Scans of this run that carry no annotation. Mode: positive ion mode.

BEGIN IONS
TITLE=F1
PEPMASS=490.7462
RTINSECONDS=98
360.688 100
361.189 40
116.071 13
110.070 10
361.691 10
244.130 6
129.102 6
488.253 4
341.183 4
END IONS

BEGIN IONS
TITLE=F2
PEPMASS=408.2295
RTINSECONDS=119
213.124 100
129.102 17
116.071 11
171.149 7
201.123 6
217.117 6
214.125 6
229.118 6
86.096 4
END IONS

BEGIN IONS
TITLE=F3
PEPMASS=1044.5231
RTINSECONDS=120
1044.523 100
614.312 15
472.238 14
240.136 13
713.387 12
129.102 11
242.150 11
239.152 9
373.170 9
444.244 8
332.145 8
685.389 7
499.290 6
600.301 5
END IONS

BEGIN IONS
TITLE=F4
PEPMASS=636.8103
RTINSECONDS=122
522.763 100
523.266 55
332.145 27
86.096 20
523.766 17
129.102 12
242.148 9
235.092 8
148.061 8
513.760 7
240.136 6
514.259 6
213.124 5
239.152 5
END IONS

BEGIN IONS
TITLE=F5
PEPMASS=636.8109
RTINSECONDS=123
522.764 100
523.267 44
332.146 24
86.096 15
523.769 14
242.151 8
513.759 7
148.059 7
129.102 7
213.123 6
333.148 5
449.237 5
341.181 5
524.268 5
END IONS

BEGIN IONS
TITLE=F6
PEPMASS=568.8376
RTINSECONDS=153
230.114 100
226.119 14
231.117 11
213.088 7
129.102 6
339.203 6
198.124 5
468.246 4
END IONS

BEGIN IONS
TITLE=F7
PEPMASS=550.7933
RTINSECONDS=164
230.114 100
136.076 26
155.082 18
365.219 17
235.145 16
217.135 13
337.224 12
231.117 12
263.140 10
245.129 9
183.150 9
213.087 9
127.086 6
133.060 5
END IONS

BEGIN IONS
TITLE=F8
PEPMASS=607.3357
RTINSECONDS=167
230.114 100
136.076 18
155.083 15
183.150 11
231.117 10
185.166 10
365.221 10
213.160 10
217.134 9
337.224 9
86.095 8
213.088 7
245.128 7
376.224 6
END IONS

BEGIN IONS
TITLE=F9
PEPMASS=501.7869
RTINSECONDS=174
229.155 100
383.228 68
185.165 65
136.076 61
86.096 45
213.160 42
286.177 26
217.135 25
399.202 23
155.082 22
127.086 17
245.128 17
230.160 16
120.080 16
END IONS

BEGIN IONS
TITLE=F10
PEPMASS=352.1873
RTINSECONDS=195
235.108 100
179.119 69
352.188 50
236.108 14
123.053 6
235.075 6
161.109 5
180.125 5
137.107 5
END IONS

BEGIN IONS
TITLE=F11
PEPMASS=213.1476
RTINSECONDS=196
213.146 100
86.095 13
208.028 8
130.066 7
98.068 7
155.070 6
154.005 6
185.113 5
102.970 5
125.979 5
141.147 5
90.940 5
155.002 4
177.093 4
END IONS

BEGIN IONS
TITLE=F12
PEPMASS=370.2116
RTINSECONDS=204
273.136 100
301.131 75
206.057 71
178.061 66
229.155 66
274.138 26
183.149 23
188.046 20
160.050 17
230.161 13
302.131 12
211.150 9
86.093 8
132.102 7
END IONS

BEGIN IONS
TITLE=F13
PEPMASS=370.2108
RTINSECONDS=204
273.136 100
301.129 56
229.155 55
178.062 53
206.056 29
274.137 11
86.097 9
207.063 8
183.148 8
302.130 8
230.158 8
160.055 7
188.049 5
217.070 5
END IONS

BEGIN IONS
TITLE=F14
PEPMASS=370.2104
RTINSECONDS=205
273.133 100
301.128 49
229.158 46
178.060 44
206.057 22
274.138 14
211.141 13
183.148 12
302.140 10
319.040 9
321.113 8
121.089 8
127.967 8
179.066 7
END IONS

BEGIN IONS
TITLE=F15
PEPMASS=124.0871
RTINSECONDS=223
124.085 100
106.073 11
84.044 7
120.978 5
102.969 4
79.053 4
END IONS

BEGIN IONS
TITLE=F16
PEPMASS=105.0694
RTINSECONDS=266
105.068 100
99.025 12
103.055 5
95.049 4
END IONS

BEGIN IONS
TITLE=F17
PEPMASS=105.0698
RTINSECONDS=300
105.068 100
103.053 11
95.049 6
81.035 5
END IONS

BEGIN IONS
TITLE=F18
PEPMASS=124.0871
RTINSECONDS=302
124.085 100
106.076 14
108.952 4
83.059 4
98.048 3
107.075 3
97.078 3
84.064 3
END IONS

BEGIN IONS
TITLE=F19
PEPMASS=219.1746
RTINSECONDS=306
219.177 100
177.114 9
131.088 8
171.986 8
185.023 8
121.104 7
135.079 6
144.096 6
94.042 6
119.073 5
166.057 5
147.074 4
163.106 4
205.129 3
END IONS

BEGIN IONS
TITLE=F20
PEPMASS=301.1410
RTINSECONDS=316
301.143 100
80.948 22
281.186 17
90.978 11
243.274 11
260.050 11
215.022 10
98.976 9
198.027 9
275.157 9
111.092 8
116.074 8
199.040 8
277.172 7
END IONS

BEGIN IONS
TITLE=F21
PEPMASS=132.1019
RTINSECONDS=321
86.095 100
132.103 62
85.040 6
116.001 5
END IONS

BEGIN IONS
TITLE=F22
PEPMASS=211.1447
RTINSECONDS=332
211.147 100
86.096 11
183.151 9
136.012 9
110.073 7
101.073 7
123.090 7
169.069 7
169.043 7
167.917 6
119.051 6
155.141 6
154.026 6
185.072 6
END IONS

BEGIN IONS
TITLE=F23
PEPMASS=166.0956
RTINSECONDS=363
166.098 100
124.087 93
120.080 76
134.091 11
125.075 11
149.079 8
107.061 7
86.053 7
136.088 7
80.948 6
84.047 6
148.088 6
122.082 6
131.052 6
END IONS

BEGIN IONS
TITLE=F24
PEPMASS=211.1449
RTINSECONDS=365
211.147 100
114.090 22
168.081 20
85.034 14
138.126 12
86.092 12
127.084 12
152.972 11
137.071 11
75.028 9
195.111 8
END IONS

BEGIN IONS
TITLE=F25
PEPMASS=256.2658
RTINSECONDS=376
256.266 100
195.137 12
88.060 7
100.118 7
80.948 6
167.114 5
145.145 5
82.941 4
139.052 4
151.152 4
110.965 4
164.930 3
END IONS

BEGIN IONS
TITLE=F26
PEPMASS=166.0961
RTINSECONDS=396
124.087 100
166.095 78
120.080 50
148.087 25
125.088 17
147.029 12
149.044 10
124.109 9
125.070 9
83.059 9
121.082 9
109.073 8
107.056 7
85.038 5
END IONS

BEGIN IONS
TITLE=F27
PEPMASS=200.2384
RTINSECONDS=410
200.240 100
154.089 14
146.966 8
161.062 8
80.949 7
132.946 6
85.099 6
171.092 6
182.057 6
82.942 6
130.960 6
164.924 6
172.061 5
131.063 5
END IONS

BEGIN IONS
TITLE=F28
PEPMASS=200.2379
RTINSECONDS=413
200.241 100
182.119 10
179.020 8
141.073 7
134.083 7
186.086 6
END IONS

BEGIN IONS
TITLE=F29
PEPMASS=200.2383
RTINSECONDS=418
200.240 100
172.103 12
138.911 8
157.967 8
141.093 8
80.949 7
161.075 7
164.918 7
85.101 6
132.078 6
END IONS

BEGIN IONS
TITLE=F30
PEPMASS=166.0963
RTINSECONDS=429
166.097 100
124.087 69
120.079 37
125.070 12
122.084 8
148.086 7
84.043 7
144.003 6
124.064 5
125.090 5
107.053 5
83.062 5
131.044 5
134.067 5
END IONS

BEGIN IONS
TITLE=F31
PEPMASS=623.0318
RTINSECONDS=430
623.034 100
245.937 86
247.930 47
393.969 41
540.009 37
455.989 35
558.024 32
477.985 31
331.955 28
212.914 22
274.927 21
413.973 21
475.982 20
267.942 19
END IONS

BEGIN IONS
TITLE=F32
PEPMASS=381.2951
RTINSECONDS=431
223.103 100
328.110 94
247.163 91
80.948 82
313.858 56
111.083 53
353.138 53
196.864 41
352.859 35
END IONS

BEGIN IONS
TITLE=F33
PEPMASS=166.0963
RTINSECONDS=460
166.097 100
124.087 56
120.082 27
125.090 9
125.072 5
148.085 4
83.057 3
84.038 3
126.076 3
83.044 3
150.078 3
END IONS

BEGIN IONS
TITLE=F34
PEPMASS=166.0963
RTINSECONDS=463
166.098 100
124.086 89
120.082 35
84.043 9
125.067 9
109.074 8
110.068 7
123.089 7
107.054 7
121.084 5
125.090 5
149.076 5
108.065 4
148.087 4
END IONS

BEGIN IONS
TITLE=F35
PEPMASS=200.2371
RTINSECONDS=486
200.239 100
80.979 13
156.980 8
182.954 8
138.091 6
153.962 6
82.947 6
148.090 6
177.957 5
181.030 5
164.930 5
113.938 4
END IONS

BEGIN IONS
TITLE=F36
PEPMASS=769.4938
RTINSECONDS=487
195.004 100
769.501 60
577.522 14
198.973 12
576.500 8
575.506 7
81.071 6
766.491 6
765.499 5
83.081 5
196.003 4
END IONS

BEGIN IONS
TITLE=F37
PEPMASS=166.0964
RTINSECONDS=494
166.097 100
124.087 90
120.082 50
125.074 20
148.087 6
83.055 6
107.052 5
103.050 5
END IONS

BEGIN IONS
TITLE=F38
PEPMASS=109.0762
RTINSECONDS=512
109.075 100
81.045 6
END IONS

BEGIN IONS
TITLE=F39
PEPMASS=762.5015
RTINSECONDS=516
762.502 100
167.979 20
441.242 13
415.221 13
327.226 12
618.556 10
301.213 9
101.071 8
575.504 7
591.538 6
719.462 6
437.211 6
759.007 6
124.941 5
END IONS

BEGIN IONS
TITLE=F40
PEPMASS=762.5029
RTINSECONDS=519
762.500 100
167.984 16
618.551 16
185.993 12
506.264 11
101.071 11
617.548 7
302.220 7
480.250 6
719.461 6
463.215 6
415.229 5
124.938 5
441.237 5
END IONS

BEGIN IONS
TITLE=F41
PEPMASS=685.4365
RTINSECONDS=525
685.434 100
547.487 9
457.309 3
272.166 3
666.454 3
139.118 3
288.069 3
216.053 3
523.219 3
180.869 2
320.112 2
614.215 2
352.794 2
515.142 2
END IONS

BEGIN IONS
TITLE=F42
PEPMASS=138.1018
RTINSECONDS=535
138.103 100
98.070 9
121.067 9
109.098 7
96.055 7
110.073 4
END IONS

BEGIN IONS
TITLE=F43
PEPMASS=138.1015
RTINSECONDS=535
138.101 100
110.097 15
122.074 11
81.047 10
111.031 10
118.947 10
121.073 8
80.947 7
109.085 5
END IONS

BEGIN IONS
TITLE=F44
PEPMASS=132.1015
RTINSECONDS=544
86.096 100
132.105 64
106.015 36
87.100 8
120.025 5
END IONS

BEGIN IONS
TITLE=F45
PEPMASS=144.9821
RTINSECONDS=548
121.968 100
144.982 17
85.043 12
103.052 10
84.080 10
122.966 7
119.957 7
121.943 7
102.064 6
114.955 6
92.954 5
123.926 4
END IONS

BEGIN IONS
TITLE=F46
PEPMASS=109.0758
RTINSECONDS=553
109.076 100
97.003 9
END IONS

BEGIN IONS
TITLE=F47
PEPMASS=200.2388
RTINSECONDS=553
200.239 100
126.054 7
186.103 5
132.011 5
156.087 5
80.940 4
97.040 4
182.994 4
END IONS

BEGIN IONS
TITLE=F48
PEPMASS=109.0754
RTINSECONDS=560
109.076 100
80.048 9
106.015 5
97.009 3
END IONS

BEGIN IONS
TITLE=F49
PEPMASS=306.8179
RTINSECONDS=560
80.947 100
138.906 16
140.906 14
305.153 14
151.089 14
180.868 13
107.966 11
281.902 11
148.086 10
82.943 9
102.959 8
266.126 8
150.960 7
287.909 7
END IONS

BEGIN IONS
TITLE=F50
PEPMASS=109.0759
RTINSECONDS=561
109.076 100
97.010 5
END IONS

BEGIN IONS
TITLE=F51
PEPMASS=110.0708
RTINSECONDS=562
110.069 100
106.015 22
97.012 13
88.002 12
92.049 4
END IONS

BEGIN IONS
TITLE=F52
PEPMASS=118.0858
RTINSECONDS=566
118.084 100
103.053 6
END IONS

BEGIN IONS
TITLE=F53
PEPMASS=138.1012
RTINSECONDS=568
138.103 100
123.088 8
120.079 7
91.052 7
109.069 6
80.043 4
END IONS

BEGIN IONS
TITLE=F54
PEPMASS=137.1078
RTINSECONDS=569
137.105 100
121.074 47
109.076 23
91.054 18
108.077 13
END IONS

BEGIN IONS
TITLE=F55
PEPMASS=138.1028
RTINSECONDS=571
138.104 100
121.076 13
123.050 11
122.099 10
122.061 8
120.053 5
END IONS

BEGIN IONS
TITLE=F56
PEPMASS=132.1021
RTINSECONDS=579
86.097 100
132.102 36
END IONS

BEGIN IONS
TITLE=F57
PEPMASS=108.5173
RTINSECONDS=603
96.010 100
87.005 73
106.015 48
98.012 43
97.009 37
86.006 25
88.008 17
99.014 11
90.946 5
END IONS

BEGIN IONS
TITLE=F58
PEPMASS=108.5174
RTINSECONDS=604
96.009 100
87.004 96
97.010 15
106.016 15
105.015 10
95.013 8
88.003 8
98.012 7
97.028 6
END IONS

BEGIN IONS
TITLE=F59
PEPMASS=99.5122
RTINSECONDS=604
97.009 100
88.004 35
96.010 22
87.003 21
98.007 18
97.136 4
END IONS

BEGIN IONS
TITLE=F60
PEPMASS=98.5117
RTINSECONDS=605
96.008 100
87.004 96
97.009 31
77.998 12
90.948 5
88.003 4
END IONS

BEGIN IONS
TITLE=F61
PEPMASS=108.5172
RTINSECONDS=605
87.004 100
96.009 89
105.014 14
86.006 11
95.010 8
78.000 5
END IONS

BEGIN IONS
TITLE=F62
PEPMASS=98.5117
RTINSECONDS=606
87.004 100
96.009 91
97.009 11
90.949 5
END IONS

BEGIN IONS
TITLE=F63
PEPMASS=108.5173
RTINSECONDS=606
87.004 100
96.009 88
105.015 13
86.007 11
77.998 8
95.011 8
END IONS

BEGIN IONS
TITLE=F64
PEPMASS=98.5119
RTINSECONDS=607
96.009 100
87.004 92
77.998 8
90.948 7
97.010 6
86.007 5
END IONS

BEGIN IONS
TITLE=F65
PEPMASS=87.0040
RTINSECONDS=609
87.003 100
82.939 14
77.004 11
END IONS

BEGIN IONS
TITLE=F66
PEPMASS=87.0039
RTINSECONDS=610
75.008 100
77.991 92
END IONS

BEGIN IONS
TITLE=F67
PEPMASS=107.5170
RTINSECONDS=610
86.006 100
95.011 91
87.006 23
96.005 20
93.019 14
88.955 9
89.924 8
99.949 8
104.016 8
105.030 7
77.002 7
85.984 6
END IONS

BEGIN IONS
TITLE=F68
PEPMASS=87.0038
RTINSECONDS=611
87.006 100
79.019 39
END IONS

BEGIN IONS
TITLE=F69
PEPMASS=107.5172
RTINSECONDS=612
95.011 100
86.007 95
96.009 44
87.005 34
93.022 14
98.012 12
77.998 11
88.932 9
104.018 7
97.028 5
99.008 5
97.954 5
END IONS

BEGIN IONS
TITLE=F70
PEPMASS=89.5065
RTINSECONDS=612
87.004 100
77.998 7
END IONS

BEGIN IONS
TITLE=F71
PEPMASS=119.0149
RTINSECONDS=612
96.010 100
113.963 46
105.014 17
116.969 8
107.036 8
76.931 8
110.977 8
101.940 8
85.009 7
97.991 7
98.982 5
94.942 5
96.927 4
102.951 4
END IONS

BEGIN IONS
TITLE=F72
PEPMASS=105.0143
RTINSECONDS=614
90.019 100
103.056 90
102.020 71
81.015 69
79.051 67
END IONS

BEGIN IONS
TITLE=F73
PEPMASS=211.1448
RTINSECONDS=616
211.146 100
84.961 17
171.989 12
204.972 9
114.093 8
113.959 8
125.992 7
185.151 7
206.955 7
190.960 7
170.865 7
188.933 6
167.945 6
189.136 6
END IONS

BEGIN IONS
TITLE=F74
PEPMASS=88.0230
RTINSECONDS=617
77.999 100
86.006 95
77.002 54
END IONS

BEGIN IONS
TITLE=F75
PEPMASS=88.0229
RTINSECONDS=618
86.006 100
77.999 50
79.766 11
END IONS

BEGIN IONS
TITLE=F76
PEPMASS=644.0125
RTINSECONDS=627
644.014 100
343.924 16
298.827 13
361.420 12
447.818 12
622.046 12
167.999 12
284.997 12
335.944 12
125.990 11
420.122 11
533.879 11
286.906 10
307.927 10
END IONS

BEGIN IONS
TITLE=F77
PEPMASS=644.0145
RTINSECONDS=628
644.011 100
401.850 19
395.352 18
387.828 17
615.632 17
368.901 16
333.873 15
422.377 14
439.985 14
429.691 13
467.262 13
229.926 11
359.977 11
446.900 11
END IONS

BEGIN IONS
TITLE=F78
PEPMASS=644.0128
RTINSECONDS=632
644.014 100
439.024 14
528.484 14
266.888 12
532.820 12
563.893 12
591.703 12
170.999 11
187.006 11
303.887 11
455.008 11
546.128 10
287.940 10
238.932 9
END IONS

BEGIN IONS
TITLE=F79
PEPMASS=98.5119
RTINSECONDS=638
87.005 100
96.010 88
86.006 21
97.007 19
79.006 14
86.954 13
96.943 13
95.015 10
END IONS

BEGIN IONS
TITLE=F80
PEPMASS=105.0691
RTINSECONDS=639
105.070 100
103.054 23
77.031 10
79.057 7
88.018 6
END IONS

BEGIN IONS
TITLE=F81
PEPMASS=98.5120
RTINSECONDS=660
87.004 100
96.010 45
77.997 21
95.010 13
84.916 5
END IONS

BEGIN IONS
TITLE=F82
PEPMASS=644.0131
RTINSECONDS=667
644.010 100
540.284 15
314.747 13
471.743 11
269.105 10
375.682 10
543.770 10
542.581 9
306.134 9
412.858 8
260.073 8
412.746 8
164.984 7
382.697 7
END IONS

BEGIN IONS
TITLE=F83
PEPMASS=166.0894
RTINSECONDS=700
120.080 100
124.086 61
103.057 9
114.966 6
120.052 5
124.058 5
125.106 5
93.070 5
125.990 5
84.959 4
END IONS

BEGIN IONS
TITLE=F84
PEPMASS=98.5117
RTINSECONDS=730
87.003 100
96.010 70
78.997 8
97.006 8
77.995 5
END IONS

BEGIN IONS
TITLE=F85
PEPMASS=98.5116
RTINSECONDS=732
96.009 100
87.003 89
77.998 41
97.009 23
86.007 17
95.013 9
90.008 8
88.953 7
93.005 5
END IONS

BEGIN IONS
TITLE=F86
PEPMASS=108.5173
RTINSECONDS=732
96.008 100
87.003 74
105.014 12
91.028 7
86.005 7
98.014 6
97.007 6
END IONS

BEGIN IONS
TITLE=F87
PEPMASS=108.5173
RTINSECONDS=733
96.010 100
87.004 64
98.013 16
105.014 16
95.011 12
86.007 10
END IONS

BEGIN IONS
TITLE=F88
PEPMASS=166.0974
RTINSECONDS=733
124.085 100
120.080 86
81.042 29
80.044 26
84.042 24
118.971 24
122.083 24
148.082 16
125.080 16
125.021 11
123.093 9
END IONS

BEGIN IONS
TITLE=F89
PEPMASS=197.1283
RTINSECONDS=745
197.130 100
154.078 15
185.098 15
181.987 11
82.065 10
124.109 8
154.942 8
131.995 7
83.085 7
152.111 7
124.084 7
126.967 6
180.076 5
119.946 4
END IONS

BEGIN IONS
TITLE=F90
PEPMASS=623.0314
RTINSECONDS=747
623.032 100
540.005 87
245.934 69
247.932 50
475.994 47
243.938 45
393.971 42
246.920 39
331.955 29
212.915 26
415.970 26
311.945 26
558.014 23
210.920 22
END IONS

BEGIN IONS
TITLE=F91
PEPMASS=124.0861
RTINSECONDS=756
124.087 100
84.958 43
106.074 33
99.950 14
84.046 9
102.974 8
100.028 8
108.962 8
END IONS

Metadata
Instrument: maXis 4G
Study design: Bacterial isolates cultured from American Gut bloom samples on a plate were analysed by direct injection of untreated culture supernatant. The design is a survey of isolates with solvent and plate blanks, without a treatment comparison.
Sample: run type: blank; method: direct injection, maXis 4G
Dataset: AMG Bloom Attack untreated supernatant
